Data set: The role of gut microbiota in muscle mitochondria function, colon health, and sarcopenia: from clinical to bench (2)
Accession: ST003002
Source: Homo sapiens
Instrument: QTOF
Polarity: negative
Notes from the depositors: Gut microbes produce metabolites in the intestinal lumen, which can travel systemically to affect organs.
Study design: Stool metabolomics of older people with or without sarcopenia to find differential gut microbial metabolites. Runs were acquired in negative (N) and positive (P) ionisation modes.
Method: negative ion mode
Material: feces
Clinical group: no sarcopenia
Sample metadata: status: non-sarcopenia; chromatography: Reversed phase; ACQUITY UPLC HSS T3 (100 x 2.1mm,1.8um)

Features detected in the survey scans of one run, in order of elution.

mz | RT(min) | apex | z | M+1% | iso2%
211.946 | 8.23 | 7.3e2 | - | - | -
509.293 | 8.23 | 2.9e2 | - | - | -
185.154 | 8.24 | 1.6e3 | - | - | -
244.199 | 8.24 | 3.4e2 | - | - | -
511.271 | 8.25 | 3.9e2 | - | - | -
143.868 | 8.25 | 2.7e2 | - | - | -
285.206 | 8.26 | 6.5e2 | - | - | -
451.214 | 8.26 | 4.9e2 | - | - | -
511.308 | 8.26 | 3.8e2 | - | - | -
357.170 | 8.26 | 8.0e2 | - | - | -
487.272 | 8.26 | 5.3e2 | - | - | -
473.286 | 8.27 | 1.1e3 | - | - | -
516.144 | 8.27 | 6.2e2 | - | - | -
449.243 | 8.28 | 1.5e3 | 1 | 30 | 44
531.201 | 8.28 | 4.6e2 | - | - | -
511.234 | 8.28 | 4.5e2 | - | - | -
555.223 | 8.28 | 3.9e2 | - | - | -
556.121 | 8.28 | 3.9e2 | - | - | -
456.248 | 8.28 | 3.8e2 | - | - | -
576.187 | 8.29 | 1.0e3 | - | - | -
216.880 | 8.29 | 1.0e3 | - | - | -
884.517 | 8.29 | 4.6e2 | - | - | -
172.884 | 8.29 | 4.1e2 | - | - | -
145.865 | 8.29 | 2.8e2 | - | - | -
513.286 | 8.29 | 2.5e2 | - | - | -
552.125 | 8.30 | 1.0e3 | 1 | 26 | 88
573.194 | 8.30 | 5.8e2 | - | - | -
518.146 | 8.30 | 3.4e2 | - | - | -
575.192 | 8.30 | 2.8e2 | - | - | -
137.892 | 8.31 | 7.6e2 | - | - | -
493.139 | 8.31 | 5.1e2 | - | - | -
422.266 | 8.31 | 4.7e2 | - | - | -
523.362 | 8.31 | 3.4e2 | - | - | -
101.925 | 8.31 | 2.7e2 | - | - | -
534.193 | 8.32 | 2.7e2 | - | - | -
489.194 | 8.33 | 7.5e2 | - | - | -
449.289 | 8.33 | 5.4e2 | - | - | -
473.316 | 8.35 | 1.7e3 | - | - | -
474.310 | 8.35 | 1.2e3 | 1 | 39 | -
534.267 | 8.35 | 8.1e2 | - | - | -
535.267 | 8.35 | 4.7e2 | - | - | -
538.351 | 8.35 | 3.9e2 | - | - | -
315.253 | 8.36 | 1.2e3 | - | - | -
435.329 | 8.36 | 1.1e3 | - | - | -
895.659 | 8.36 | 1.0e3 | 1 | 83 | 38
534.303 | 8.36 | 9.1e2 | 1 | 47 | -
494.293 | 8.36 | 8.7e2 | 1 | 48 | -
378.249 | 8.36 | 6.6e2 | - | - | -
351.230 | 8.36 | 5.0e2 | - | - | -
599.174 | 8.36 | 4.2e2 | - | - | -
597.176 | 8.36 | 4.1e2 | - | - | -
500.913 | 8.36 | 3.2e2 | - | - | -
60.988 | 8.36 | 3.0e2 | - | - | -
518.339 | 8.37 | 6.0e2 | - | - | -
392.170 | 8.37 | 5.8e2 | - | - | -
329.175 | 8.37 | 5.5e2 | - | - | -
576.253 | 8.37 | 4.4e2 | - | - | -
600.274 | 8.37 | 2.9e2 | - | - | -
529.866 | 8.38 | 3.8e2 | - | - | -
770.861 | 8.39 | 3.7e2 | - | - | -
204.970 | 8.39 | 2.4e2 | - | - | -
495.367 | 8.41 | 1.0e3 | - | - | -
471.323 | 8.41 | 5.2e2 | - | - | -
446.236 | 8.41 | 4.6e2 | - | - | -
101.925 | 8.41 | 3.2e2 | - | - | -
257.819 | 8.42 | 4.8e2 | - | - | -
170.887 | 8.43 | 5.2e2 | - | - | -
172.883 | 8.43 | 3.2e2 | - | - | -
383.326 | 8.45 | 8.5e2 | - | - | -
201.025 | 8.45 | 6.9e2 | - | - | -
241.793 | 8.45 | 6.3e2 | - | - | -
219.845 | 8.45 | 5.7e2 | - | - | -
192.958 | 8.45 | 4.4e2 | - | - | -
176.837 | 8.45 | 2.5e2 | - | - | -
511.272 | 8.46 | 7.2e2 | - | - | -
786.839 | 8.46 | 2.2e2 | - | - | -
422.267 | 8.47 | 6.5e2 | - | - | -
238.077 | 8.47 | 3.4e2 | - | - | -
452.277 | 8.48 | 1.5e3 | 1 | 26 | -
613.142 | 8.48 | 1.0e3 | 1 | 51 | -
549.194 | 8.48 | 5.1e2 | - | - | -
195.933 | 8.48 | 4.9e2 | - | - | -
433.330 | 8.48 | 4.3e2 | - | - | -
485.302 | 8.49 | 8.0e2 | - | - | -
627.210 | 8.49 | 7.9e2 | - | - | -
523.235 | 8.51 | 8.4e2 | - | - | -
512.319 | 8.51 | 7.7e2 | - | - | -
513.324 | 8.51 | 6.7e2 | - | - | -
500.913 | 8.51 | 3.5e2 | - | - | -
241.180 | 8.52 | 8.5e2 | - | - | -
221.843 | 8.52 | 3.6e2 | - | - | -
225.926 | 8.53 | 9.7e2 | - | - | -
511.307 | 8.53 | 4.1e2 | - | - | -
513.289 | 8.53 | 3.3e2 | - | - | -
143.868 | 8.53 | 3.0e2 | - | - | -
245.895 | 8.54 | 1.5e3 | - | - | -
335.221 | 8.56 | 1.0e3 | - | - | -
211.946 | 8.56 | 6.1e2 | - | - | -
143.991 | 8.56 | 2.8e2 | - | - | -
270.973 | 8.56 | 2.6e2 | - | - | -
449.214 | 8.56 | 6.3e2 | - | - | -
371.198 | 8.56 | 5.4e2 | - | - | -
394.181 | 8.57 | 3.9e2 | - | - | -
210.999 | 8.58 | 2.8e2 | - | - | -
198.907 | 8.59 | 3.9e2 | - | - | -
243.790 | 8.59 | 3.7e2 | - | - | -
204.970 | 8.59 | 2.7e2 | - | - | -
499.307 | 8.60 | 5.1e2 | - | - | -
216.853 | 8.60 | 3.6e2 | - | - | -
255.821 | 8.61 | 4.8e2 | - | - | -
199.902 | 8.61 | 4.6e2 | - | - | -
102.924 | 8.61 | 3.5e2 | - | - | -
465.231 | 8.61 | 3.1e2 | - | - | -
101.925 | 8.61 | 3.3e2 | - | - | -
197.906 | 8.62 | 9.3e2 | - | - | -
218.876 | 8.62 | 5.2e2 | - | - | -
60.988 | 8.62 | 4.0e2 | - | - | -
201.906 | 8.62 | 3.8e2 | - | - | -
515.204 | 8.62 | 3.4e2 | - | - | -
172.884 | 8.62 | 3.4e2 | - | - | -
479.246 | 8.63 | 7.0e2 | - | - | -
487.317 | 8.65 | 6.7e2 | - | - | -
451.341 | 8.65 | 2.9e2 | - | - | -
514.336 | 8.66 | 1.5e3 | 1 | 35 | -
511.363 | 8.66 | 6.5e2 | - | - | -
516.306 | 8.66 | 4.2e2 | - | - | -
211.000 | 8.66 | 2.9e2 | - | - | -
386.155 | 8.67 | 1.4e3 | - | - | -
360.103 | 8.67 | 1.1e3 | - | - | -
295.227 | 8.67 | 3.6e2 | - | - | -
248.900 | 8.67 | 2.8e2 | - | - | -
562.147 | 8.68 | 8.2e2 | - | - | -
430.144 | 8.68 | 6.7e2 | - | - | -
515.273 | 8.68 | 4.6e2 | - | - | -
550.244 | 8.68 | 4.0e2 | - | - | -
160.936 | 8.68 | 3.6e2 | - | - | -
592.192 | 8.68 | 3.6e2 | - | - | -
255.232 | 8.69 | 1.6e3 | - | - | -
537.254 | 8.69 | 1.5e3 | 1 | 29 | -
927.540 | 8.69 | 5.8e2 | - | - | -
534.280 | 8.69 | 4.4e2 | - | - | -
311.222 | 8.70 | 6.2e2 | - | - | -
510.235 | 8.70 | 4.7e2 | - | - | -
509.135 | 8.71 | 9.7e2 | - | - | -
446.139 | 8.71 | 4.6e2 | - | - | -
212.910 | 8.71 | 2.9e2 | - | - | -
533.199 | 8.73 | 1.3e3 | 1 | 41 | 39
611.215 | 8.73 | 9.9e2 | 1 | 45 | -
143.991 | 8.74 | 3.1e2 | - | - | -
114.949 | 8.75 | 3.5e2 | - | - | -
257.819 | 8.75 | 3.5e2 | - | - | -
509.259 | 8.75 | 2.8e2 | - | - | -
530.300 | 8.76 | 7.5e2 | - | - | -
409.341 | 8.76 | 4.5e2 | - | - | -
101.925 | 8.76 | 3.3e2 | - | - | -
102.924 | 8.76 | 3.1e2 | - | - | -
554.344 | 8.77 | 1.7e3 | 1 | 38 | -
480.308 | 8.77 | 4.1e2 | - | - | -
500.913 | 8.77 | 3.2e2 | - | - | -
557.319 | 8.78 | 1.2e3 | 1 | 27 | -
307.203 | 8.78 | 9.8e2 | - | - | -
612.259 | 8.78 | 5.6e2 | 1 | 50 | -
481.261 | 8.79 | 9.3e2 | - | - | -
513.324 | 8.79 | 4.1e2 | - | - | -
210.999 | 8.80 | 2.7e2 | - | - | -
239.067 | 8.81 | 1.4e3 | - | - | -
204.970 | 8.81 | 3.5e2 | - | - | -
467.245 | 8.82 | 1.2e3 | 1 | 26 | -
210.949 | 8.82 | 4.5e2 | - | - | -
373.273 | 8.83 | 3.8e2 | - | - | -
243.790 | 8.83 | 3.2e2 | - | - | -
225.926 | 8.84 | 8.7e2 | - | - | -
219.845 | 8.85 | 4.2e2 | - | - | -
199.170 | 8.86 | 1.5e3 | 1 | 18 | -
195.933 | 8.86 | 3.5e2 | - | - | -
477.145 | 8.88 | 5.3e2 | - | - | -
197.190 | 8.88 | 4.2e2 | - | - | -
119.947 | 8.88 | 3.2e2 | - | - | -
102.924 | 8.88 | 2.7e2 | - | - | -
786.838 | 8.88 | 2.4e2 | - | - | -
211.946 | 8.89 | 5.0e2 | - | - | -
295.227 | 8.90 | 9.2e2 | - | - | -
498.147 | 8.90 | 4.9e2 | - | - | -
576.164 | 8.90 | 3.3e2 | - | - | -
495.277 | 8.90 | 3.2e2 | - | - | -
500.912 | 8.90 | 3.7e2 | - | - | -
226.977 | 8.91 | 3.5e2 | - | - | -
255.821 | 8.94 | 3.2e2 | - | - | -
255.196 | 8.95 | 5.1e2 | - | - | -
141.017 | 8.96 | 1.1e3 | - | - | -
509.256 | 8.96 | 1.0e3 | - | - | -
578.217 | 8.99 | 3.5e2 | - | - | -
195.932 | 9.00 | 3.2e2 | - | - | -
983.990 | 9.00 | 3.1e2 | - | - | -
373.204 | 9.02 | 4.9e2 | - | - | -
194.989 | 9.02 | 3.0e2 | - | - | -
513.356 | 9.04 | 5.8e2 | - | - | -
536.206 | 9.04 | 3.1e2 | - | - | -
257.211 | 9.05 | 1.2e3 | - | - | -
535.307 | 9.08 | 4.4e2 | - | - | -
160.936 | 9.09 | 3.8e2 | - | - | -
466.293 | 9.10 | 5.3e2 | - | - | -
529.221 | 9.10 | 4.2e2 | - | - | -
471.346 | 9.10 | 6.0e2 | - | - | -
373.205 | 9.13 | 3.2e2 | - | - | -
119.947 | 9.14 | 3.2e2 | - | - | -
211.170 | 9.15 | 3.1e2 | - | - | -
539.339 | 9.15 | 3.4e2 | - | - | -
249.962 | 9.15 | 3.2e2 | - | - | -
82.954 | 9.18 | 4.0e2 | - | - | -
102.924 | 9.19 | 2.9e2 | - | - | -
59.015 | 9.20 | 1.1e3 | - | - | -
143.991 | 9.20 | 3.5e2 | - | - | -
365.268 | 9.21 | 4.3e2 | - | - | -
210.950 | 9.21 | 3.5e2 | - | - | -
395.188 | 9.23 | 2.8e2 | - | - | -
482.250 | 9.24 | 4.6e2 | - | - | -
466.293 | 9.24 | 4.0e2 | - | - | -
333.219 | 9.25 | 4.8e2 | - | - | -
471.346 | 9.27 | 5.8e2 | - | - | -
411.266 | 9.27 | 5.4e2 | - | - | -
160.936 | 9.27 | 3.0e2 | - | - | -
345.263 | 9.28 | 4.8e2 | - | - | -
101.925 | 9.28 | 4.5e2 | - | - | -
328.248 | 9.29 | 6.6e2 | - | - | -
331.190 | 9.29 | 6.1e2 | - | - | -
457.291 | 9.29 | 3.9e2 | - | - | -
462.297 | 9.30 | 1.2e3 | - | - | -
194.989 | 9.31 | 3.2e2 | - | - | -
285.242 | 9.33 | 6.6e2 | - | - | -
571.334 | 9.34 | 8.1e2 | - | - | -
626.274 | 9.34 | 5.1e2 | - | - | -
544.315 | 9.34 | 4.0e2 | - | - | -
568.359 | 9.35 | 8.2e2 | - | - | -
119.947 | 9.36 | 2.7e2 | - | - | -
212.911 | 9.37 | 3.3e2 | - | - | -
471.346 | 9.38 | 1.4e3 | 1 | 30 | -
82.954 | 9.38 | 2.6e2 | - | - | -
138.019 | 9.39 | 3.3e2 | - | - | -
239.067 | 9.40 | 3.0e2 | - | - | -
373.273 | 9.44 | 1.4e3 | 1 | 29 | -
500.912 | 9.44 | 3.4e2 | - | - | -
333.279 | 9.44 | 3.2e2 | - | - | -
243.195 | 9.47 | 5.7e2 | - | - | -
257.211 | 9.48 | 2.8e2 | - | - | -
269.212 | 9.49 | 3.7e2 | - | - | -
119.947 | 9.49 | 3.1e2 | - | - | -
101.002 | 9.50 | 5.0e2 | - | - | -
612.894 | 9.51 | 3.1e2 | - | - | -
211.170 | 9.52 | 5.3e2 | - | - | -
201.025 | 9.52 | 4.2e2 | - | - | -
983.989 | 9.52 | 3.3e2 | - | - | -
216.880 | 9.52 | 2.7e2 | - | - | -
295.227 | 9.53 | 3.2e2 | - | - | -
249.962 | 9.54 | 3.7e2 | - | - | -
201.906 | 9.57 | 6.4e2 | - | - | -
213.186 | 9.59 | 1.3e3 | - | - | -
553.315 | 9.59 | 3.2e2 | - | - | -
146.966 | 9.59 | 1.3e3 | - | - | -
249.186 | 9.62 | 4.5e2 | - | - | -
295.227 | 9.63 | 6.5e2 | - | - | -
197.962 | 9.66 | 5.6e2 | - | - | -
227.201 | 9.67 | 5.0e2 | - | - | -
497.292 | 9.68 | 3.1e2 | - | - | -
255.791 | 9.70 | 5.3e2 | - | - | -
535.308 | 9.72 | 9.9e2 | 1 | 35 | -
103.977 | 9.72 | 8.0e2 | - | - | -
331.229 | 9.72 | 5.4e2 | - | - | -
154.943 | 9.73 | 3.8e2 | - | - | -
97.931 | 9.74 | 7.2e2 | - | - | -
515.206 | 9.74 | 3.3e2 | - | - | -
160.936 | 9.74 | 3.2e2 | - | - | -
82.954 | 9.74 | 2.5e2 | - | - | -
118.927 | 9.74 | 1.6e3 | - | - | -
460.266 | 9.74 | 8.4e2 | - | - | -
342.264 | 9.74 | 6.2e2 | - | - | -
475.213 | 9.74 | 5.5e2 | - | - | -
555.298 | 9.74 | 4.8e2 | - | - | -
433.248 | 9.74 | 4.5e2 | - | - | -
236.816 | 9.74 | 2.9e2 | - | - | -
405.260 | 9.75 | 6.0e2 | - | - | -
138.891 | 9.75 | 3.1e2 | - | - | -
457.292 | 9.76 | 4.3e2 | - | - | -
199.850 | 9.77 | 3.8e2 | - | - | -
141.017 | 9.79 | 3.6e2 | - | - | -
59.015 | 9.79 | 4.4e2 | - | - | -
118.926 | 9.80 | 1.4e3 | - | - | -
347.279 | 9.81 | 4.4e2 | - | - | -
256.845 | 9.81 | 3.4e2 | - | - | -
381.261 | 9.83 | 1.1e3 | - | - | -
399.183 | 9.84 | 1.3e3 | - | - | -
621.505 | 9.84 | 1.0e3 | 1 | 38 | -
357.216 | 9.84 | 8.4e2 | - | - | -
138.890 | 9.84 | 6.0e2 | - | - | -
460.099 | 9.84 | 3.0e2 | - | - | -
234.819 | 9.85 | 9.9e2 | - | - | -
236.817 | 9.85 | 3.6e2 | - | - | -
439.175 | 9.86 | 4.1e2 | - | - | -
435.232 | 9.87 | 4.3e2 | - | - | -
174.967 | 9.89 | 3.0e2 | - | - | -
983.990 | 9.92 | 3.2e2 | - | - | -
101.001 | 9.93 | 3.1e2 | - | - | -
433.331 | 9.93 | 3.8e2 | - | - | -
141.017 | 9.95 | 4.7e2 | - | - | -
311.168 | 9.96 | 2.6e2 | - | - | -
589.300 | 9.98 | 4.2e2 | - | - | -
389.268 | 9.98 | 6.4e2 | - | - | -
612.893 | 9.98 | 3.9e2 | - | - | -
297.151 | 9.99 | 3.3e2 | - | - | -
256.845 | 9.99 | 2.7e2 | - | - | -
227.201 | 10.00 | 5.3e2 | - | - | -
248.905 | 10.00 | 3.3e2 | - | - | -
59.015 | 10.01 | 4.1e2 | - | - | -
257.211 | 10.03 | 4.3e2 | - | - | -
788.288 | 10.04 | 3.6e2 | - | - | -
541.318 | 10.06 | 3.7e2 | - | - | -
138.019 | 10.08 | 2.2e2 | - | - | -
382.220 | 10.08 | 9.0e2 | - | - | -
174.839 | 10.08 | 4.2e2 | - | - | -
114.989 | 10.08 | 3.0e2 | - | - | -
786.839 | 10.08 | 2.9e2 | - | - | -
379.245 | 10.09 | 5.9e2 | - | - | -
650.280 | 10.10 | 3.6e2 | - | - | -
652.295 | 10.10 | 3.5e2 | - | - | -
154.868 | 10.10 | 3.3e2 | - | - | -
249.963 | 10.11 | 3.6e2 | - | - | -
157.862 | 10.11 | 3.3e2 | - | - | -
589.300 | 10.12 | 7.0e2 | - | - | -
213.186 | 10.12 | 3.4e2 | - | - | -
271.227 | 10.15 | 1.3e3 | - | - | -
172.842 | 10.15 | 4.3e2 | - | - | -
251.201 | 10.23 | 5.0e2 | - | - | -
254.793 | 10.23 | 4.3e2 | - | - | -
217.854 | 10.25 | 3.0e2 | - | - | -
253.793 | 10.26 | 1.4e3 | - | - | -
154.868 | 10.28 | 3.0e2 | - | - | -
445.330 | 10.29 | 4.4e2 | - | - | -
255.791 | 10.31 | 9.4e2 | - | - | -
447.346 | 10.33 | 3.3e2 | - | - | -
495.277 | 10.33 | 3.2e2 | - | - | -
158.906 | 10.36 | 3.7e2 | - | - | -
786.836 | 10.36 | 3.2e2 | - | - | -
174.966 | 10.36 | 2.8e2 | - | - | -
249.963 | 10.38 | 4.5e2 | - | - | -
403.284 | 10.39 | 1.0e3 | - | - | -
413.290 | 10.39 | 9.6e2 | - | - | -
389.245 | 10.40 | 1.1e3 | - | - | -
466.279 | 10.40 | 5.9e2 | - | - | -
212.910 | 10.40 | 5.2e2 | - | - | -
301.216 | 10.41 | 8.0e2 | - | - | -
114.990 | 10.43 | 3.2e2 | - | - | -
96.959 | 10.43 | 3.0e2 | - | - | -
217.854 | 10.44 | 3.4e2 | - | - | -
174.967 | 10.46 | 3.1e2 | - | - | -
216.853 | 10.49 | 1.1e3 | - | - | -
277.216 | 10.50 | 1.7e3 | 1 | 24 | -
239.201 | 10.52 | 5.3e2 | - | - | -
138.890 | 10.55 | 2.7e2 | - | - | -
101.925 | 10.56 | 3.5e2 | - | - | -
285.243 | 10.56 | 3.3e2 | - | - | -
307.203 | 10.57 | 1.0e3 | - | - | -
371.151 | 10.57 | 4.6e2 | - | - | -
225.222 | 10.57 | 3.7e2 | - | - | -
334.222 | 10.57 | 8.3e2 | - | - | -
283.263 | 10.62 | 1.6e3 | 1 | 26 | -
227.201 | 10.62 | 7.0e2 | - | - | -
239.201 | 10.62 | 6.4e2 | - | - | -
174.967 | 10.63 | 3.5e2 | - | - | -
786.838 | 10.65 | 2.8e2 | - | - | -
199.804 | 10.71 | 3.3e2 | - | - | -
357.279 | 10.72 | 8.7e2 | 1 | 35 | -
138.890 | 10.74 | 3.5e2 | - | - | -
135.875 | 10.75 | 3.7e2 | - | - | -
112.932 | 10.76 | 3.6e2 | - | - | -
327.233 | 10.76 | 3.4e2 | - | - | -
599.365 | 10.78 | 5.2e2 | - | - | -
483.240 | 10.79 | 6.4e2 | - | - | -
786.840 | 10.80 | 2.7e2 | - | - | -
612.893 | 10.82 | 4.2e2 | - | - | -
253.216 | 10.82 | 7.9e2 | - | - | -
311.168 | 10.84 | 9.7e2 | - | - | -
174.967 | 10.89 | 3.6e2 | - | - | -
303.231 | 10.91 | 6.4e2 | - | - | -
249.963 | 10.94 | 4.3e2 | - | - | -
983.989 | 10.95 | 4.0e2 | - | - | -
628.871 | 10.95 | 2.7e2 | - | - | -
786.838 | 10.96 | 2.9e2 | - | - | -
241.217 | 10.97 | 6.8e2 | - | - | -
113.926 | 11.00 | 4.3e2 | - | - | -
497.256 | 11.01 | 5.3e2 | - | - | -
581.222 | 11.02 | 3.9e2 | - | - | -
159.919 | 11.03 | 4.4e2 | - | - | -
160.938 | 11.04 | 4.7e2 | - | - | -
279.232 | 11.05 | 1.2e3 | - | - | -
138.891 | 11.05 | 4.6e2 | - | - | -
114.990 | 11.05 | 3.2e2 | - | - | -
101.925 | 11.05 | 3.1e2 | - | - | -
365.245 | 11.06 | 1.1e3 | - | - | -
429.193 | 11.06 | 5.0e2 | - | - | -
199.850 | 11.06 | 5.4e2 | - | - | -
